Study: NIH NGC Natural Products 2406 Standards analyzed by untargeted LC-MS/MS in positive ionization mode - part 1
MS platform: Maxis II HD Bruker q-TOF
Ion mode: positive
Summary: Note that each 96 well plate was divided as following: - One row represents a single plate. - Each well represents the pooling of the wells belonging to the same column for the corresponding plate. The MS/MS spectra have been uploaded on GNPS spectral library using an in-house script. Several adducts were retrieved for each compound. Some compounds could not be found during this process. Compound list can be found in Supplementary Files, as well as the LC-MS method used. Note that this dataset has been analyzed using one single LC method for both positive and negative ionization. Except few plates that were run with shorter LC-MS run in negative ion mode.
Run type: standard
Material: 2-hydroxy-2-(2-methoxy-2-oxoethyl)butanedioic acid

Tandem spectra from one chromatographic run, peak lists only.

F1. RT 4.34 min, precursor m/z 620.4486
top: [488.377]
high: [188.108; 246.154; 430.332; 489.367]
mid: [105.041; 110.074; 119.071; 148.082; 160.114; 171.076; 173.105; 174.084; 190.126; 206.119; 228.136; 229.125; 232.141; 247.150; 256.109; 264.160; 298.276; 332.939; 431.337; 470.366]
low: [97.065; 154.086; 185.081]

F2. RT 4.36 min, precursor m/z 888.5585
top: [125.094]
high: [181.119; 199.133; 255.158; 453.281; 888.562]
mid: [75.974; 84.087; 85.063; 107.084; 108.087; 111.080; 125.058; 126.097; 131.071; 135.115; 143.065; 167.105; 203.137; 241.145; 273.173; 383.227; 383.273; 401.257; 439.269; 457.283; 637.388; 853.534]

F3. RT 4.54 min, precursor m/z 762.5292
top: [123.116; 169.122]
high: [109.100; 151.111]
mid: [81.069; 109.064; 127.110; 133.103; 187.132; 355.251; 523.364]
low: [107.084; 170.128; 205.141; 337.237; 541.387; 727.492]

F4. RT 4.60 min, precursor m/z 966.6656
top: [109.101; 127.111; 151.110; 169.121]
high: [123.116; 133.100; 187.132; 355.250; 373.259]
mid: [81.071; 105.071; 107.085; 127.085; 128.114; 337.234; 356.259; 374.264; 523.352; 541.370; 559.379; 727.503; 931.641]
low: [91.056; 152.109; 170.124; 542.384; 560.396; 932.641]

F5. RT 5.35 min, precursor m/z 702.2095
top: [225.041; 299.059; 355.068; 371.096]
high: [73.046; 167.054; 223.059; 281.050; 285.008; 300.064; 356.068; 359.026; 429.086; 445.117]
mid: [91.056; 149.044; 207.033; 226.042; 286.005; 297.080; 298.082; 301.052; 341.013; 357.065; 360.028; 372.102; 373.082; 430.090]

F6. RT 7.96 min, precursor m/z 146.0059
top: [90.948; 134.923]
high: [72.936]
mid: [71.921; 106.980; 107.985; 114.915; 115.979; 116.910; 116.930; 118.923; 119.929; 123.994; 125.961; 130.970; 134.898; 135.950; 136.939; 136.958; 139.916; 142.947]

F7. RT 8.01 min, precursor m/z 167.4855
top: [100.003]
high: [91.983; 101.997]
mid: [85.966; 86.956; 88.006; 90.946; 90.997; 92.993; 100.989; 104.951; 117.019; 131.007; 134.954; 136.919; 138.019; 151.935; 151.991; 155.951]

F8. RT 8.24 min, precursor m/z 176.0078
top: [95.009]
high: [86.003; 104.014; 116.005]
mid: [76.996; 77.989; 86.993; 95.998; 116.999; 136.998]
low: [85.949; 90.001; 100.983; 103.977; 105.013; 107.002; 112.083; 125.011; 138.971; 147.008]
